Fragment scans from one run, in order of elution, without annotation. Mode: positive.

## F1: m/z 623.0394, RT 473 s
331.953  8
353.956  6
393.970  21
413.977  9
415.976  7
455.986  16
457.981  5
475.994  10
477.991  28
540.007  83
541.007  11
558.013  22
559.022  4
623.034  100

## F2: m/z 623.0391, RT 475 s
289.941  6
331.952  7
341.303  7
351.955  8
353.957  7
393.972  23
413.979  10
415.976  12
455.987  15
475.996  16
477.988  40
540.006  83
558.016  23
623.031  100

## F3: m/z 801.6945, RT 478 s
86.097  10
146.981  29
184.073  100
185.078  7
478.334  4
491.269  3
502.326  5
601.524  14
623.502  42
624.503  9
747.494  44
748.501  13
748.559  6
797.599  3

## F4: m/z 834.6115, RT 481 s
146.983  3
184.074  100
185.075  3
577.520  7
649.521  3
773.499  3
780.547  5
832.579  6
834.602  15

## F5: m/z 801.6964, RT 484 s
86.096  5
104.109  4
146.983  29
184.074  100
185.074  10
478.337  5
601.520  15
621.486  4
623.500  31
624.506  12
747.494  66
748.488  10
748.566  3
797.583  5

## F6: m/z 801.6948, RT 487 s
86.097  8
125.001  9
146.981  49
184.074  100
185.077  10
186.080  5
478.330  5
601.520  20
621.493  10
623.503  76
624.506  16
745.466  5
747.493  62
748.506  14

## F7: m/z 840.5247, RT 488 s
184.074  100
185.076  11
577.521  20
578.526  18
579.537  7
721.485  9
722.475  7
780.554  32
781.547  15
782.567  10
783.560  8
836.619  17
837.681  6
838.508  8

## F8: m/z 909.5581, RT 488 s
146.982  2
184.071  4
283.018  100
284.024  7
627.537  11
628.538  6
649.518  18
650.512  12
721.466  4
780.542  5
781.549  3
782.565  3
856.601  4
909.545  62

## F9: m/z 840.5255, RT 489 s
146.982  7
184.073  100
185.078  10
186.079  9
577.518  46
578.526  17
721.485  9
780.561  38
781.546  10
782.581  8
806.587  8
836.608  13
837.603  9
837.671  12

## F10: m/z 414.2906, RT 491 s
86.098  12
180.955  9
295.194  6
313.212  13
319.194  23
321.210  17
331.213  7
337.205  21
339.215  7
345.210  100
346.213  38
347.221  8
357.234  9
363.220  21

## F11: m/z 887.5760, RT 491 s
83.086  2
119.088  3
175.145  2
203.180  8
267.271  3
269.227  3
283.019  3
341.306  33
342.306  11
627.535  100
628.540  41
629.546  13
630.553  4
806.569  3

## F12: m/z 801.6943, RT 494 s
86.095  3
146.981  12
184.074  100
185.075  10
186.079  3
478.327  4
528.349  5
601.527  16
602.524  3
621.479  3
623.501  41
624.507  8
747.490  38
748.501  6

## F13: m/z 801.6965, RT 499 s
86.097  9
146.982  10
184.073  100
185.077  17
601.519  12
621.495  3
623.506  26
624.498  3
624.574  4
746.445  2
747.497  31
748.500  6
797.618  2
799.670  3

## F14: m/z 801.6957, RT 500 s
146.981  20
184.073  100
185.077  4
186.077  3
478.332  3
502.335  2
601.516  9
602.528  3
621.489  2
623.502  38
624.508  3
747.496  39
748.499  11
797.602  3

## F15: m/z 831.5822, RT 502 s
184.073  100
185.075  7

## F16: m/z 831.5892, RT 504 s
184.073  100
185.076  4

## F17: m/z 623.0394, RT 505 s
331.956  5
351.958  4
393.969  10
413.976  8
415.976  9
455.997  10
475.999  13
477.986  27
540.007  77
541.013  5
558.015  21
623.033  100

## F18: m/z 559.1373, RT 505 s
287.003  5
559.131  100

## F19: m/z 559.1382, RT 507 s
223.068  3
225.045  3
283.059  3
287.011  7
301.060  3
355.072  3
356.070  3
542.128  2
559.131  100

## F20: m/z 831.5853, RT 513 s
184.073  100
185.077  5

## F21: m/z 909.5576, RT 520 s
283.019  100
284.024  9
305.984  7
341.302  11
627.539  15
649.516  23
650.520  6
651.527  5
731.498  5
790.571  5
794.568  5
797.512  5
856.597  15
909.547  55

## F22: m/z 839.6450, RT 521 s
184.073  100
185.076  14
186.078  5
577.520  5
578.522  2
780.552  3
835.603  13
836.605  11
837.612  3

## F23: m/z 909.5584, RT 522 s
283.017  100
284.022  11
305.978  9
341.311  5
627.539  12
629.537  3
649.518  20
650.519  8
673.523  6
790.567  7
797.506  6
856.585  18
857.592  4
909.550  53

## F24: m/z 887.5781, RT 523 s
131.084  3
184.072  3
203.179  4
270.234  3
283.017  9
341.307  30
342.310  7
627.534  100
628.539  48
629.541  15
773.509  3
806.563  3
832.574  5
885.542  6

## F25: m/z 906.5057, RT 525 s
184.073  14
283.020  100
305.987  5
341.307  6
627.536  20
628.525  6
649.514  26
650.517  9
667.530  8
731.511  5
779.615  6
790.581  18
791.580  7
906.501  8

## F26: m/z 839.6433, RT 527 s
184.073  100
185.076  17
186.076  3
577.518  6
835.603  14
836.612  9
837.614  3

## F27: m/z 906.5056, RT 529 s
184.073  6
265.007  6
283.019  100
305.981  6
627.541  24
628.560  5
649.520  22
650.515  6
732.505  8
735.493  6
780.555  8
781.560  5
790.578  14
791.576  6

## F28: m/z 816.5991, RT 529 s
184.073  100
185.076  11
186.078  2
757.520  3
758.522  2
812.611  14
812.669  10
813.616  8
813.684  18
814.625  4
814.690  8
816.587  22

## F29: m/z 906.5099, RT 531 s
184.072  17
283.020  100
284.022  5
286.995  4
305.979  10
627.540  8
628.544  7
649.518  37
650.512  8
732.500  6
780.545  8
782.582  5
791.564  5

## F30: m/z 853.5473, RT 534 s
146.981  45
184.072  61
283.021  12
651.533  16
673.515  55
674.515  39
675.525  11
735.504  14
790.572  14
794.570  61
795.591  21
797.507  100
798.519  31
799.506  11

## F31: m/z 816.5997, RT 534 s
184.073  100
185.076  9
186.080  3
757.519  3
812.612  16
812.668  8
813.619  6
813.680  19
814.623  4
814.684  8
816.589  19

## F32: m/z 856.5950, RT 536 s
146.982  33
184.073  50
283.021  41
652.535  10
673.514  53
674.517  36
731.497  9
790.573  17
794.566  21
797.510  69
798.506  39
799.522  24
853.695  11
856.584  100

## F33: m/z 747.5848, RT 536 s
184.074  100
185.078  13
186.083  2
605.551  14
606.552  7
607.546  3
743.577  2
744.582  5

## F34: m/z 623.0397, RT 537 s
204.972  5
351.961  9
373.959  6
393.971  14
413.982  12
415.975  11
455.991  17
475.993  17
477.989  34
478.993  8
540.007  98
541.007  18
558.017  21
623.032  100

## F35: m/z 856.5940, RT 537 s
146.981  30
184.073  48
283.020  44
577.511  14
651.526  12
673.518  65
674.522  43
675.530  16
794.564  34
795.570  16
797.512  85
798.512  43
799.503  17
856.584  100

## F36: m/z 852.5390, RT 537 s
146.981  6
184.073  100
651.527  7
673.518  34
674.532  18
735.503  7
790.570  10
791.580  6
794.567  27
795.579  9
796.575  13
797.519  25
798.514  13
850.652  6

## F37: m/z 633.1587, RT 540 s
223.064  7
224.068  3
268.990  5
355.074  9
357.067  6
358.065  4
359.020  3
373.092  3
633.150  100

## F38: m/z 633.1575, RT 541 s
123.040  2
223.062  5
225.045  2
282.050  2
300.057  2
301.063  1
343.011  1
355.071  8
356.069  3
357.066  7
358.074  1
360.048  1
372.102  1
633.149  100

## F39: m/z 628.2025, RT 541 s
73.046  10
207.036  11
223.066  42
225.060  12
281.053  26
285.009  24
297.084  14
299.063  35
341.016  20
355.070  100
356.072  38
357.068  17
359.033  20
371.100  31

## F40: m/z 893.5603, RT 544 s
627.532  12
629.544  5
649.513  18
650.517  9
773.510  29
774.504  10
780.542  7
832.583  100
833.585  46
833.658  7
834.592  21
834.656  7
890.544  26
891.538  11

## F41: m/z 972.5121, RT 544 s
325.000  7
506.355  8
649.516  6
773.503  15
774.588  5
790.565  5
806.578  6
810.607  8
811.606  8
832.582  100
833.589  58
834.589  15

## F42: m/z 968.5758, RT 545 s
184.072  8
325.000  6
649.517  11
764.571  6
773.513  22
816.585  6
832.582  100
833.583  49
834.584  10

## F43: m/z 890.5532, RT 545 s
203.180  9
283.017  9
341.305  39
342.309  9
627.535  95
628.536  52
629.546  20
649.520  11
773.510  23
774.515  21
832.581  100
833.585  55
834.598  18
887.557  8

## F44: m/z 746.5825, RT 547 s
184.074  100
185.076  13
186.080  2
265.253  2
267.267  2
308.297  3
603.532  5
605.550  42
606.555  20
607.557  5
743.578  4

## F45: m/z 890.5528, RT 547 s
146.979  5
341.304  21
342.308  11
627.534  100
628.538  55
629.549  11
649.515  9
650.520  8
773.510  19
774.514  11
832.588  93
833.593  38
834.592  15
890.540  19

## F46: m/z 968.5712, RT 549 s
184.073  10
773.517  14
774.505  10
832.585  100
833.582  52
834.584  9
835.593  5
900.567  8

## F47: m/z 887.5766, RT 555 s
203.179  7
283.018  35
341.311  23
627.535  100
628.536  35
629.543  11
649.521  16
650.516  6
773.511  26
774.511  10
832.581  95
833.587  31
834.589  8
885.545  11

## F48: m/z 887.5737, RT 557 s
184.076  15
283.018  34
341.304  27
627.535  92
628.537  55
629.547  7
649.522  10
773.510  25
774.519  10
832.582  100
833.595  41
834.585  14
884.501  9
885.540  20

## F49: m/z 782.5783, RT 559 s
86.097  2
146.982  14
184.073  100
185.076  5
577.521  6
599.501  11
600.502  4
723.494  14
724.500  7
780.551  3
782.567  25

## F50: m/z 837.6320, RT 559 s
86.096  3
146.982  7
184.073  100
185.077  7
649.515  3
650.520  18
651.519  6
774.515  19
775.518  11
776.519  3
782.568  5
833.583  32
834.591  23
835.594  7

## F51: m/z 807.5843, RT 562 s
184.073  100
185.076  4

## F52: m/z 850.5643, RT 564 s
89.060  6
146.979  7
184.074  58
308.146  6
504.344  10
599.504  15
600.503  6
723.496  32
724.494  7
782.568  100
783.574  56
784.572  13
790.584  6
850.559  6

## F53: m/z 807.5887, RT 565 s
184.073  100
185.076  5

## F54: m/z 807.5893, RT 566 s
184.073  100
185.076  4

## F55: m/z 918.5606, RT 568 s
146.983  8
723.475  13
724.502  7
766.586  6
773.497  6
782.571  100
783.566  39
800.543  7
832.566  7
858.612  7
918.553  13

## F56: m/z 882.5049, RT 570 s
184.074  38
283.020  37
303.981  9
305.980  100
306.985  24
307.978  7
341.304  10
577.518  9
603.535  8
625.511  6
627.531  19
783.578  5
880.489  11
882.496  98

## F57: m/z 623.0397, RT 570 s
247.935  4
289.941  8
351.956  6
353.957  5
393.975  7
415.975  8
455.989  10
475.990  14
477.992  25
478.998  4
540.005  70
541.013  7
558.015  35
623.033  100

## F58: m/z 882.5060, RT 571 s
86.092  4
184.072  37
283.017  25
303.989  4
305.982  100
306.980  18
341.303  10
603.541  13
604.529  8
627.526  12
737.460  4
782.536  4
880.476  4
880.508  4

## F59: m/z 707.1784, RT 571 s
184.073  13
207.025  2
223.068  3
224.065  3
299.058  3
343.022  3
355.074  11
356.073  3
357.066  6
358.068  2
371.103  2
372.107  5
707.168  100

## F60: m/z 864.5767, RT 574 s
184.073  27
283.998  11
286.000  6
504.342  9
552.266  7
577.516  9
579.537  6
603.535  100
604.541  49
605.547  11
782.567  27
783.575  10
808.573  13
862.634  6

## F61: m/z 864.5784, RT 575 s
184.074  46
285.999  10
337.276  7
478.324  8
504.349  8
525.250  7
577.511  13
603.534  100
604.539  49
605.543  16
606.565  9
782.566  22
808.599  9
862.509  12

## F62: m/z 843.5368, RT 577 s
146.982  32
184.073  50
185.078  11
307.314  4
599.502  24
600.513  4
723.492  42
724.504  15
782.565  100
783.570  59
784.571  19
785.545  10
839.660  6
840.517  10

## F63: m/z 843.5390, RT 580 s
146.983  8
184.072  42
577.514  6
599.496  13
600.502  6
723.497  43
724.498  9
725.487  5
782.568  100
783.571  65
784.581  18
785.564  5
840.525  14
841.533  9

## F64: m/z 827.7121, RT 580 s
146.983  18
184.074  100
185.080  9
186.076  6
504.350  3
627.538  10
649.518  47
650.515  9
756.544  5
773.511  46
774.512  9
782.575  3
825.628  3

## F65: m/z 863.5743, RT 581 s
146.982  13
184.074  33
265.986  6
283.999  13
577.516  6
603.537  100
604.536  42
605.550  11
782.558  15
783.570  10
808.580  13
809.574  7
810.600  6
859.597  10

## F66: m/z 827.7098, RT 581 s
125.000  7
146.981  17
184.073  100
185.074  9
627.534  9
628.539  9
649.515  40
650.515  12
756.555  8
773.508  64
774.516  21
782.567  7
823.686  8
824.647  7

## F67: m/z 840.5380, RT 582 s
146.981  4
184.073  100
185.077  9
577.519  4
599.505  7
723.495  10
724.496  4
782.568  33
783.574  16
784.570  3
836.614  5
837.624  11
838.625  6
840.532  4

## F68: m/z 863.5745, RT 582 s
184.072  34
263.240  9
603.532  100
604.542  57
605.539  20
749.511  8
782.562  27
783.571  10
808.588  20
810.606  7
859.608  7
860.524  7
860.601  12
861.642  11

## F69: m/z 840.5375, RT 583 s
146.981  4
184.073  100
185.078  7
577.524  4
599.507  7
723.493  7
724.505  3
782.568  40
783.574  18
784.573  3
836.614  7
837.620  9
838.633  4
840.529  5

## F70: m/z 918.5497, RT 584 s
146.983  10
184.068  5
303.991  5
324.998  5
599.501  5
723.499  17
725.506  5
780.545  6
782.569  100
783.573  47
784.579  18
833.563  5
858.597  6
916.548  7

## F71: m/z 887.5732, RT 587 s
184.070  8
283.019  100
283.994  12
305.981  45
306.985  21
341.304  7
603.543  13
625.516  10
627.537  20
628.530  13
832.582  10
883.492  28
884.500  17
885.538  25

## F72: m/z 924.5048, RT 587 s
184.073  62
305.977  17
599.497  15
723.492  18
724.487  11
725.514  5
756.562  7
760.585  60
761.591  13
782.562  100
783.569  54
784.571  19
809.608  5
922.508  6

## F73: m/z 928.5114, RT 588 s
184.073  74
305.980  16
723.500  8
760.588  100
761.592  47
762.599  10
782.565  41
783.572  20
784.575  13
785.562  6
810.593  6
882.485  16
883.499  8
884.501  8

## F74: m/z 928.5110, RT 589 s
184.074  100
305.979  17
325.002  8
723.497  8
756.544  9
760.585  79
761.590  48
762.598  17
782.561  57
783.573  43
784.559  8
810.609  8
882.496  18
883.492  13

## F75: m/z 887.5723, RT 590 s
283.019  100
305.980  41
306.981  28
307.981  14
341.307  13
603.536  23
625.510  14
626.531  10
627.532  28
628.539  13
832.580  17
883.498  45
884.500  48
885.542  52

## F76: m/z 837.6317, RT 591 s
146.981  7
184.073  100
185.076  6
577.524  3
599.504  3
650.525  4
651.535  4
723.493  8
724.500  3
774.516  3
782.570  24
783.570  7
834.592  8
835.607  3

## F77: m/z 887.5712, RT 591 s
283.019  100
284.023  9
305.981  57
306.983  37
307.976  10
603.538  15
604.546  9
605.545  12
627.538  32
628.539  25
832.581  15
883.492  51
884.502  33
885.547  63

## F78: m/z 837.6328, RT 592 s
86.096  3
146.982  5
184.073  100
185.077  8
599.496  3
650.522  3
723.489  6
724.501  3
775.517  4
782.568  24
783.567  6
833.586  7
834.591  7
835.599  3

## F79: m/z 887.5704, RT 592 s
283.018  100
305.980  30
306.980  26
307.982  7
341.308  8
603.532  12
625.517  8
627.543  20
773.510  8
832.588  11
883.500  29
884.501  25
885.545  52
887.569  12

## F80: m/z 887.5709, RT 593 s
184.076  7
283.018  100
305.980  28
306.981  13
603.521  7
604.532  12
625.514  9
627.531  25
628.535  9
832.590  13
883.488  35
884.502  29
885.550  35
887.558  13

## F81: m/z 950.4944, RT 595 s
184.073  8
599.499  6
723.489  20
724.494  6
725.508  3
780.560  4
782.567  100
783.571  42
784.576  16
785.588  6
786.604  9
808.593  6
809.575  8
810.589  4

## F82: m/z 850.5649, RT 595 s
146.980  8
184.073  47
185.082  6
504.352  7
577.516  8
599.500  9
600.508  9
723.492  14
724.493  7
782.569  100
783.567  51
784.581  19
848.663  7
850.571  11

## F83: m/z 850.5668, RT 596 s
146.979  10
184.072  79
504.346  14
505.352  6
506.342  4
599.502  8
600.501  5
723.490  17
724.490  12
782.568  100
783.572  46
784.577  8

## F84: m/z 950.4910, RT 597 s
184.072  9
599.506  4
723.497  17
724.501  9
778.601  4
782.568  100
783.565  57
784.568  10
785.588  6
786.583  9
808.585  11
809.590  5
810.603  5
832.592  4

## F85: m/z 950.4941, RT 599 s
184.073  11
577.514  4
599.504  4
723.484  7
724.500  5
782.567  100
783.573  39
784.572  10
785.586  4
786.614  4
808.574  7
809.605  4
810.599  4
833.584  4

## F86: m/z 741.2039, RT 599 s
147.066  7
149.043  7
184.073  100
221.081  6
239.092  8
281.051  28
299.063  26
341.018  16
344.971  9
355.066  8
359.028  10
415.035  10
429.091  9
605.547  11

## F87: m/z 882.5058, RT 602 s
184.073  22
187.033  4
283.020  25
303.984  6
305.979  100
306.981  16
307.977  9
453.330  14
603.535  14
604.539  4
782.565  3
878.679  4
880.484  4
882.495  75

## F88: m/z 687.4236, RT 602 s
165.089  5
193.091  4
351.134  5
453.344  5
657.368  5
685.436  27
685.559  9
687.414  100

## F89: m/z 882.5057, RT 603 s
184.071  22
187.035  6
217.103  5
283.019  37
295.151  5
303.990  7
305.980  100
306.981  12
307.981  7
453.334  70
454.343  21
603.539  12
880.506  7
880.721  6

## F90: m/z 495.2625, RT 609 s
187.036  100
188.037  10
193.082  4
205.041  5
209.082  4
223.094  4
237.105  4
251.126  3
453.334  31
454.338  13
493.222  3
493.255  4
493.316  5

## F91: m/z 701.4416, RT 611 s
80.948  4
184.071  5
285.015  4
292.998  4
338.283  5
429.094  4
435.312  4
445.152  4
701.432  100

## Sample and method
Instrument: maXis
Run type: blank
Data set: IBD 200 Human Fecal and Serum Samples 020520
Tags: human, fecal, IBD
Repository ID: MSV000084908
